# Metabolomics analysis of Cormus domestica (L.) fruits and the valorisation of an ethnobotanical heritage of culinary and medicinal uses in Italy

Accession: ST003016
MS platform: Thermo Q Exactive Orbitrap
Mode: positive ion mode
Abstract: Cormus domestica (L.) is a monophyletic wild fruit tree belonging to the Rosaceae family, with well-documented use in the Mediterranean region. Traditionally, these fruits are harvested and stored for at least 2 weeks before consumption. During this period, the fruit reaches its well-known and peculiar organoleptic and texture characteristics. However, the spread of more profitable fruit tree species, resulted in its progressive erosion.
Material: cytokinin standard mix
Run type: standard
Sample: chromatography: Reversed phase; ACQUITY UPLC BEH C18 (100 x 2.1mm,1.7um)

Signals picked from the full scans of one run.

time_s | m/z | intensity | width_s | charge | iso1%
486 | 171.9499 | 2.6e5 | 78 | - | -
486 | 245.1510 | 2.0e6 | 5 | 1 | 14
486 | 205.1585 | 7.2e5 | 3 | - | -
486 | 105.9628 | 5.1e5 | 232 | - | -
486 | 271.1665 | 3.4e5 | 4 | - | -
487 | 183.0803 | 6.7e5 | 3 | - | -
487 | 347.0296 | 3.2e5 | 2 | - | -
487 | 214.1799 | 3.0e5 | 6 | - | -
487 | 141.9583 | 1.6e6 | 1 | - | -
488 | 325.1618 | 4.8e5 | 4 | - | -
488 | 139.9878 | 2.9e5 | 184 | - | -
488 | 291.1564 | 1.8e6 | 3 | 1 | 20
488 | 269.1745 | 1.3e6 | 3 | - | -
488 | 251.1637 | 7.6e5 | 4 | - | -
488 | 184.1694 | 2.9e5 | 6 | - | -
489 | 141.9584 | 1.6e6 | 1 | - | -
489 | 341.1926 | 2.6e5 | 3 | - | -
489 | 130.9650 | 5.2e5 | 3 | - | -
489 | 195.1381 | 4.6e5 | 7 | - | -
490 | 177.9805 | 1.6e6 | 218 | - | -
490 | 149.0181 | 3.2e5 | 12 | - | -
490 | 319.1514 | 1.2e6 | 3 | 1 | 17
490 | 397.1830 | 3.4e5 | 3 | - | -
491 | 330.1673 | 1.8e6 | 3 | 1 | 21
491 | 308.1853 | 1.8e6 | 3 | 1 | 21
491 | 297.1693 | 1.2e6 | 3 | 1 | 20
491 | 346.1413 | 3.5e5 | 3 | - | -
491 | 183.1741 | 2.9e5 | 15 | - | -
491 | 167.1428 | 5.3e5 | 10 | - | -
492 | 177.1271 | 2.7e5 | 27 | - | -
492 | 130.9649 | 4.5e5 | 3 | - | -
492 | 253.1407 | 9.1e5 | 4 | - | -
492 | 254.1828 | 2.6e5 | 3 | - | -
493 | 249.2057 | 1.6e6 | 4 | 1 | 13
493 | 259.1902 | 3.5e5 | 3 | - | -
494 | 193.1194 | 7.2e5 | 3 | - | -
494 | 348.9897 | 1.8e6 | 4 | 1 | 13
494 | 139.0544 | 1.3e6 | 299 | - | -
494 | 263.0559 | 5.7e5 | 15 | - | -
494 | 327.0078 | 1.3e6 | 3 | - | -
494 | 329.0048 | 1.3e6 | 3 | - | -
494 | 352.9837 | 5.5e5 | 3 | - | -
494 | 235.1301 | 5.4e5 | 12 | - | -
494 | 213.1846 | 4.9e5 | 10 | - | -
494 | 192.9756 | 2.6e5 | 98 | - | -
495 | 331.0018 | 4.2e5 | 3 | - | -
495 | 149.0181 | 2.9e5 | 3 | - | -
495 | 171.1377 | 1.1e6 | 4 | - | -
495 | 233.1745 | 8.1e5 | 3 | - | -
495 | 130.9650 | 5.6e5 | 4 | - | -
495 | 259.1666 | 2.8e5 | 10 | - | -
496 | 277.1431 | 8.2e5 | 3 | - | -
496 | 423.1984 | 3.3e5 | 3 | - | -
496 | 237.1457 | 2.2e6 | 4 | 1 | 15
496 | 110.0085 | 3.1e5 | 193 | - | -
496 | 215.1639 | 7.2e5 | 4 | - | -
496 | 333.1093 | 2.6e5 | 2 | - | -
496 | 149.0180 | 3.0e5 | 2 | - | -
497 | 149.0230 | 9.6e5 | 9 | - | -
497 | 194.1513 | 9.2e5 | 3 | - | -
497 | 223.0634 | 3.1e5 | 19 | - | -
497 | 293.1358 | 2.8e5 | 11 | - | -
497 | 291.1564 | 9.2e5 | 5 | - | -
497 | 184.9769 | 4.1e5 | 187 | - | -
498 | 249.1094 | 3.4e5 | 4 | - | -
498 | 271.1665 | 3.2e5 | 4 | - | -
498 | 163.0387 | 1.5e6 | 4 | - | -
499 | 249.1822 | 2.1e6 | 3 | 1 | 16
499 | 235.1691 | 9.2e5 | 3 | - | -
499 | 211.1304 | 3.5e5 | 6 | - | -
499 | 193.1585 | 2.6e5 | 8 | - | -
500 | 141.9584 | 1.7e6 | 5 | - | -
500 | 130.9650 | 5.5e5 | 5 | - | -
500 | 270.2061 | 4.7e5 | 3 | - | -
500 | 151.9495 | 2.0e6 | 231 | - | -
500 | 263.1252 | 1.5e6 | 3 | 1 | 14
500 | 181.1221 | 7.1e5 | 3 | - | -
500 | 207.1350 | 5.5e5 | 3 | - | -
500 | 315.1200 | 4.2e5 | 3 | - | -
501 | 305.1486 | 3.2e5 | 3 | - | -
501 | 292.0434 | 3.4e5 | 3 | - | -
501 | 149.0180 | 3.3e5 | 3 | - | -
501 | 223.1678 | 3.0e5 | 6 | - | -
502 | 250.1184 | 8.5e5 | 3 | - | -
502 | 211.1693 | 2.7e5 | 25 | - | -
502 | 293.1510 | 4.1e5 | 3 | - | -
502 | 309.1670 | 3.9e5 | 19 | - | -
502 | 182.9855 | 2.6e5 | 122 | - | -
503 | 311.1839 | 3.3e5 | 4 | - | -
503 | 160.0053 | 8.1e5 | 225 | - | -
504 | 244.2269 | 1.6e6 | 3 | 1 | 13
504 | 272.2582 | 9.6e5 | 3 | - | -
504 | 186.1487 | 4.0e5 | 5 | - | -
504 | 149.0177 | 2.9e5 | 7 | - | -
504 | 191.1792 | 7.0e5 | 3 | - | -
504 | 256.2269 | 4.2e5 | 3 | - | -
504 | 258.2426 | 3.4e5 | 2 | - | -
504 | 209.1898 | 2.8e5 | 5 | - | -
504 | 201.1483 | 1.6e6 | 4 | - | -
504 | 141.9583 | 1.5e6 | 1 | - | -
504 | 187.1326 | 1.4e6 | 5 | - | -
504 | 137.0959 | 6.6e5 | 5 | - | -
504 | 265.1563 | 4.6e5 | 3 | - | -
504 | 151.1480 | 3.9e5 | 4 | - | -
504 | 271.1303 | 3.8e5 | 4 | - | -
506 | 170.0962 | 9.0e5 | 6 | - | -
506 | 221.1512 | 3.8e5 | 8 | - | -
506 | 141.9584 | 1.6e6 | 3 | - | -
506 | 245.1746 | 4.7e5 | 3 | - | -
507 | 149.1324 | 3.0e5 | 9 | - | -
507 | 244.1906 | 2.7e5 | 3 | - | -
507 | 227.1639 | 2.1e6 | 3 | 1 | 16
507 | 209.1536 | 1.0e6 | 3 | - | -
507 | 257.1509 | 3.5e5 | 3 | - | -
507 | 310.1987 | 3.5e5 | 3 | - | -
508 | 343.2089 | 1.1e6 | 3 | 1 | 21
508 | 276.0486 | 3.4e5 | 2 | - | -
508 | 505.3342 | 3.4e5 | 5 | - | -
508 | 249.1095 | 1.2e6 | 3 | - | -
508 | 159.0156 | 3.2e5 | 88 | - | -
508 | 339.1776 | 3.3e5 | 3 | - | -
509 | 257.1145 | 3.1e5 | 3 | - | -
510 | 317.1722 | 2.3e6 | 3 | 1 | 18
510 | 223.1681 | 3.2e5 | 8 | - | -
510 | 149.0180 | 3.1e5 | 8 | - | -
510 | 116.9900 | 2.8e5 | 8 | - | -
510 | 277.1795 | 1.2e6 | 3 | - | -
510 | 243.1953 | 3.0e5 | 6 | - | -
510 | 141.9584 | 1.7e6 | 4 | - | -
510 | 231.1588 | 8.2e5 | 3 | - | -
510 | 197.1535 | 5.8e5 | 5 | - | -
510 | 275.1226 | 3.2e5 | 3 | - | -
510 | 167.0493 | 3.2e5 | 214 | - | -
510 | 219.1351 | 3.2e5 | 4 | - | -
510 | 273.1823 | 2.9e5 | 3 | - | -
511 | 195.1017 | 1.9e6 | 3 | 1 | 14
511 | 279.0993 | 3.5e5 | 2 | - | -
511 | 261.1458 | 3.3e5 | 20 | - | -
511 | 295.1884 | 3.0e5 | 15 | - | -
511 | 251.2001 | 2.6e5 | 9 | - | -
511 | 242.2476 | 3.8e5 | 6 | - | -
512 | 269.1721 | 5.9e5 | 5 | - | -
512 | 248.1619 | 2.8e5 | 3 | - | -
512 | 226.1799 | 2.8e5 | 2 | - | -
512 | 231.1352 | 3.4e5 | 4 | - | -
513 | 306.2637 | 1.4e6 | 3 | 1 | 17
513 | 311.2191 | 6.9e5 | 3 | - | -
513 | 130.9650 | 5.6e5 | 25 | - | -
513 | 145.1222 | 3.3e5 | 3 | - | -
513 | 227.1613 | 1.0e6 | 3 | - | -
514 | 167.0703 | 1.2e6 | 3 | - | -
514 | 263.1616 | 1.0e6 | 4 | - | -
514 | 205.1194 | 2.9e5 | 2 | - | -
514 | 179.1428 | 2.7e5 | 21 | - | -
514 | 116.9836 | 7.4e5 | 3 | - | -
514 | 116.9897 | 3.0e5 | 12 | - | -
515 | 383.1996 | 8.6e5 | 3 | - | -
515 | 333.1670 | 4.4e5 | 3 | - | -
516 | 186.1851 | 3.6e5 | 4 | - | -
516 | 283.1514 | 2.7e5 | 5 | - | -
516 | 319.1750 | 1.0e6 | 3 | - | -
516 | 259.1303 | 6.2e5 | 3 | - | -
516 | 336.2015 | 3.6e5 | 2 | - | -
516 | 307.1878 | 3.1e5 | 29 | - | -
517 | 141.9584 | 1.8e6 | 4 | - | -
517 | 275.1615 | 1.7e6 | 4 | 1 | 16
517 | 308.1853 | 1.1e6 | 3 | 1 | 21
517 | 330.1673 | 9.3e5 | 3 | - | -
517 | 337.1044 | 1.3e6 | 3 | 1 | 20
517 | 149.0596 | 4.4e5 | 7 | - | -
517 | 169.0861 | 3.2e5 | 57 | - | -
518 | 327.2526 | 2.6e5 | 9 | - | -
518 | 258.2790 | 1.1e6 | 3 | - | -
518 | 247.1667 | 8.6e5 | 3 | - | -
518 | 323.1827 | 3.4e5 | 14 | - | -
518 | 281.2666 | 2.6e5 | 16 | - | -
518 | 221.1507 | 4.2e5 | 5 | - | -
518 | 269.1148 | 3.0e5 | 3 | - | -
519 | 299.1828 | 6.0e5 | 4 | - | -
519 | 248.1854 | 5.4e5 | 3 | - | -
519 | 129.1272 | 2.4e6 | 3 | - | -
519 | 255.1354 | 6.8e5 | 4 | - | -
519 | 301.1320 | 5.7e5 | 4 | - | -
519 | 311.1827 | 5.6e5 | 5 | - | -
519 | 307.1503 | 3.4e5 | 5 | - | -
519 | 333.1583 | 3.2e5 | 3 | - | -
519 | 167.0706 | 2.6e5 | 9 | - | -
520 | 349.1982 | 8.5e5 | 3 | - | -
520 | 319.1514 | 6.3e5 | 3 | - | -
520 | 299.1616 | 2.6e5 | 3 | - | -
520 | 241.1070 | 3.9e5 | 3 | - | -
520 | 217.1796 | 8.4e5 | 4 | - | -
520 | 327.2162 | 3.1e5 | 3 | - | -
520 | 273.2059 | 2.8e5 | 2 | - | -
521 | 267.1564 | 9.2e5 | 3 | - | -
521 | 344.2429 | 2.7e5 | 2 | - | -
521 | 325.1620 | 2.7e5 | 2 | - | -
521 | 141.9584 | 1.5e6 | 2 | - | -
522 | 251.1614 | 8.6e5 | 11 | - | -
522 | 251.1978 | 7.7e5 | 4 | - | -
522 | 229.1796 | 4.4e5 | 9 | - | -
522 | 281.1510 | 4.3e5 | 3 | - | -
522 | 434.2467 | 2.9e5 | 2 | - | -
522 | 274.2738 | 4.3e5 | 3 | - | -
523 | 172.1694 | 1.2e6 | 3 | - | -
523 | 305.1720 | 5.2e5 | 4 | - | -
523 | 194.1512 | 5.2e5 | 3 | - | -
523 | 181.0496 | 2.6e5 | 34 | - | -
524 | 149.0182 | 3.7e5 | 17 | - | -
524 | 273.1095 | 1.0e6 | 3 | - | -
524 | 362.3261 | 3.0e5 | 2 | - | -
524 | 177.0546 | 2.7e5 | 4 | - | -
524 | 185.0417 | 3.1e5 | 322 | - | -
525 | 182.0233 | 6.5e5 | 282 | - | -
525 | 141.9584 | 1.7e6 | 5 | - | -
525 | 283.1881 | 2.8e5 | 4 | - | -
526 | 329.2296 | 5.7e5 | 4 | - | -
526 | 201.1959 | 4.6e5 | 2 | - | -
526 | 323.1615 | 4.9e5 | 4 | - | -
527 | 197.1534 | 7.6e5 | 3 | - | -
527 | 219.1351 | 3.6e5 | 3 | - | -
527 | 315.1564 | 4.0e5 | 3 | - | -
527 | 313.1983 | 3.8e5 | 3 | - | -
528 | 141.9584 | 1.6e6 | 4 | - | -
528 | 233.1510 | 6.2e5 | 5 | - | -
528 | 259.1666 | 5.8e5 | 6 | - | -
528 | 159.0156 | 2.7e5 | 11 | - | -
529 | 211.1692 | 6.2e5 | 12 | - | -
529 | 230.2476 | 2.9e5 | 2 | - | -
530 | 207.1352 | 1.1e6 | 3 | - | -
530 | 285.2898 | 4.3e5 | 3 | - | -
531 | 203.1793 | 4.6e5 | 3 | - | -
532 | 221.1897 | 5.1e5 | 4 | - | -
532 | 149.0179 | 3.8e5 | 6 | - | -
532 | 141.9584 | 1.7e6 | 3 | - | -
532 | 228.1956 | 1.3e6 | 3 | - | -
532 | 243.1353 | 6.1e5 | 6 | - | -
532 | 223.1682 | 2.9e5 | 30 | - | -
532 | 186.2214 | 5.6e5 | 4 | - | -
532 | 165.0912 | 3.0e5 | 40 | - | -
532 | 312.1932 | 2.6e5 | 2 | - | -
533 | 208.1669 | 7.4e5 | 3 | - | -
533 | 186.1850 | 1.5e6 | 3 | - | -
533 | 221.1523 | 2.7e5 | 7 | - | -
533 | 355.2451 | 2.7e5 | 2 | - | -
533 | 301.2847 | 1.7e6 | 3 | 1 | 19
534 | 219.1952 | 7.4e5 | 3 | - | -
534 | 236.2217 | 3.5e5 | 2 | - | -
534 | 310.2351 | 3.1e5 | 3 | - | -
534 | 259.1902 | 2.9e5 | 4 | - | -
534 | 323.2665 | 2.6e5 | 2 | - | -
534 | 241.1770 | 1.3e6 | 3 | - | -
535 | 247.1666 | 1.1e6 | 3 | - | -
535 | 367.2452 | 6.1e5 | 15 | - | -
535 | 670.3731 | 4.1e5 | 3 | - | -
535 | 177.9805 | 1.9e6 | 51 | - | -
535 | 265.1408 | 8.4e5 | 5 | - | -
535 | 297.1671 | 2.8e5 | 10 | - | -
536 | 329.2084 | 3.2e5 | 3 | - | -
536 | 257.2108 | 6.6e5 | 5 | - | -
537 | 265.1772 | 1.4e6 | 5 | 1 | 12
537 | 198.1850 | 1.0e6 | 3 | - | -
537 | 191.1792 | 6.8e5 | 3 | - | -
537 | 223.2053 | 3.8e5 | 3 | - | -
537 | 265.1562 | 3.6e5 | 2 | - | -
537 | 220.1668 | 6.3e5 | 3 | - | -
537 | 331.1877 | 5.9e5 | 3 | - | -
537 | 347.1251 | 5.8e5 | 2 | - | -
537 | 221.1171 | 1.4e6 | 3 | - | -
537 | 294.2062 | 1.1e6 | 3 | 1 | 20
537 | 209.1897 | 4.6e5 | 4 | - | -
537 | 322.2371 | 3.0e5 | 2 | - | -
537 | 315.1353 | 2.9e5 | 2 | - | -
537 | 203.1065 | 2.6e5 | 2 | - | -
538 | 259.1303 | 9.3e5 | 3 | - | -
538 | 283.1878 | 4.8e5 | 4 | - | -
538 | 315.1564 | 4.1e5 | 3 | - | -
538 | 336.2529 | 3.4e5 | 2 | - | -
538 | 306.2060 | 3.3e5 | 2 | - | -
538 | 243.1952 | 3.8e5 | 6 | - | -
538 | 158.1175 | 2.7e5 | 3 | - | -
539 | 319.2241 | 3.3e5 | 4 | - | -
539 | 311.1614 | 1.1e6 | 3 | 1 | 22
539 | 289.1787 | 7.9e5 | 6 | - | -
540 | 398.3108 | 5.4e5 | 2 | - | -
540 | 325.1617 | 3.6e5 | 3 | - | -
540 | 382.3157 | 3.3e5 | 2 | - | -
541 | 275.1164 | 4.8e5 | 3 | - | -
541 | 263.1615 | 6.3e5 | 5 | - | -
541 | 149.0179 | 4.5e5 | 5 | - | -
541 | 225.1456 | 4.0e5 | 4 | - | -
541 | 291.1566 | 3.4e5 | 4 | - | -
541 | 116.9901 | 3.3e5 | 6 | - | -
541 | 285.1035 | 3.1e5 | 2 | - | -
541 | 321.2034 | 2.9e5 | 27 | - | -
541 | 325.2349 | 2.8e5 | 7 | - | -
541 | 159.0155 | 2.7e5 | 3 | - | -
541 | 165.9876 | 2.6e5 | 17 | - | -
541 | 259.1666 | 1.7e6 | 3 | 1 | 17
541 | 221.1507 | 5.1e5 | 3 | - | -
542 | 200.2006 | 3.7e5 | 6 | - | -
542 | 209.1535 | 9.9e5 | 3 | - | -
542 | 181.1585 | 3.0e5 | 26 | - | -
542 | 148.0391 | 2.8e5 | 18 | - | -
542 | 239.1487 | 2.6e5 | 19 | - | -
542 | 325.1983 | 1.9e6 | 3 | 1 | 18
542 | 269.1721 | 1.3e6 | 3 | - | -
542 | 191.1792 | 7.9e5 | 3 | - | -
542 | 135.1166 | 6.4e5 | 3 | - | -
542 | 209.1897 | 6.4e5 | 3 | - | -
542 | 231.1352 | 6.2e5 | 4 | - | -
542 | 265.1560 | 5.3e5 | 3 | - | -
542 | 229.2272 | 4.8e5 | 2 | - | -
542 | 297.1459 | 3.8e5 | 3 | - | -
542 | 320.2429 | 3.0e5 | 2 | - | -
543 | 452.8699 | 6.8e5 | 3 | - | -
543 | 454.8666 | 5.5e5 | 3 | - | -
543 | 223.2053 | 4.1e5 | 3 | - | -
543 | 450.8728 | 3.8e5 | 2 | - | -
543 | 430.8880 | 2.6e5 | 1 | - | -
543 | 335.1825 | 5.5e5 | 3 | - | -
543 | 288.2530 | 4.2e5 | 3 | - | -
543 | 141.9584 | 1.6e6 | 13 | - | -
543 | 221.1897 | 1.1e6 | 3 | - | -
543 | 130.9649 | 4.6e5 | 5 | - | -
543 | 195.1741 | 2.8e5 | 5 | - | -
544 | 283.2244 | 3.8e5 | 11 | - | -
544 | 281.1721 | 6.3e5 | 3 | - | -
545 | 241.1769 | 6.2e5 | 3 | - | -
545 | 261.1823 | 5.9e5 | 5 | - | -
545 | 343.2088 | 3.9e5 | 3 | - | -
545 | 188.1643 | 3.6e5 | 8 | - | -
545 | 270.2426 | 2.6e5 | 4 | - | -
545 | 225.1822 | 4.4e5 | 13 | - | -
546 | 259.1302 | 6.8e5 | 3 | - | -
546 | 292.2245 | 5.6e5 | 5 | - | -
546 | 336.1414 | 3.9e5 | 2 | - | -
546 | 116.9898 | 3.3e5 | 6 | - | -
546 | 267.1563 | 1.5e6 | 3 | 1 | 13
546 | 245.1745 | 4.4e5 | 3 | - | -
546 | 159.0155 | 2.6e5 | 3 | - | -
546 | 325.1982 | 2.4e6 | 3 | 1 | 16
546 | 272.2581 | 5.7e5 | 3 | - | -
546 | 320.2430 | 3.2e5 | 2 | - | -
546 | 142.1589 | 2.7e5 | 2 | - | -
547 | 130.9648 | 4.8e5 | 3 | - | -
547 | 159.1570 | 2.6e5 | 28 | - | -
547 | 219.1379 | 4.9e5 | 3 | - | -
547 | 349.0596 | 1.2e6 | 3 | 1 | 26
547 | 327.0777 | 7.4e5 | 2 | - | -
547 | 281.2665 | 2.7e5 | 16 | - | -
549 | 238.2162 | 5.3e5 | 3 | - | -
549 | 257.1508 | 3.2e5 | 2 | - | -
549 | 235.1691 | 2.2e6 | 3 | 1 | 13
549 | 267.1928 | 7.7e5 | 5 | - | -
549 | 193.0833 | 2.9e5 | 114 | - | -
550 | 365.1356 | 2.3e6 | 3 | 1 | 25
550 | 331.1876 | 1.3e6 | 3 | 1 | 19
550 | 309.1823 | 6.0e5 | 3 | - | -
550 | 149.0180 | 4.4e5 | 6 | - | -
550 | 163.0752 | 6.8e5 | 4 | - | -
550 | 293.2085 | 6.4e5 | 4 | - | -
550 | 345.2744 | 3.3e5 | 3 | - | -
550 | 338.2664 | 3.2e5 | 2 | - | -
551 | 271.1665 | 1.6e6 | 3 | 1 | 20
551 | 337.0746 | 6.2e5 | 18 | - | -
551 | 241.2159 | 5.0e5 | 19 | - | -
551 | 159.0156 | 2.8e5 | 12 | - | -
551 | 161.0959 | 7.8e5 | 3 | - | -
551 | 203.1065 | 4.2e5 | 2 | - | -
551 | 281.2087 | 2.9e5 | 30 | - | -
551 | 141.9584 | 1.5e6 | 13 | - | -
551 | 263.1979 | 5.9e5 | 13 | - | -
552 | 242.2475 | 2.9e5 | 14 | - | -
552 | 186.1851 | 2.7e5 | 3 | - | -
553 | 349.2346 | 5.2e5 | 3 | - | -
553 | 337.1983 | 3.3e5 | 4 | - | -
553 | 245.1745 | 2.9e5 | 2 | - | -
553 | 292.2246 | 2.6e5 | 2 | - | -
554 | 287.1979 | 1.4e6 | 3 | 1 | 19
554 | 265.2158 | 5.6e5 | 3 | - | -
554 | 165.9874 | 2.8e5 | 4 | - | -
554 | 283.1879 | 3.2e5 | 9 | - | -
555 | 261.1246 | 8.6e5 | 3 | - | -
555 | 301.1772 | 1.1e6 | 3 | - | -
555 | 119.0854 | 9.1e5 | 3 | - | -
555 | 378.3210 | 8.3e5 | 3 | - | -
555 | 259.1902 | 4.9e5 | 2 | - | -
555 | 240.2318 | 4.7e5 | 3 | - | -
555 | 383.2763 | 4.0e5 | 3 | - | -
555 | 273.2057 | 3.8e5 | 3 | - | -
555 | 381.2506 | 3.6e5 | 3 | - | -
555 | 281.1721 | 1.4e6 | 3 | - | -
555 | 294.2402 | 4.7e5 | 4 | - | -
555 | 207.1741 | 3.7e5 | 23 | - | -
556 | 283.2246 | 2.7e5 | 16 | - | -
556 | 371.2765 | 3.4e5 | 18 | - | -
557 | 267.1564 | 1.4e6 | 3 | 1 | 18
557 | 311.2192 | 3.8e5 | 5 | - | -
557 | 219.1741 | 9.3e5 | 4 | - | -
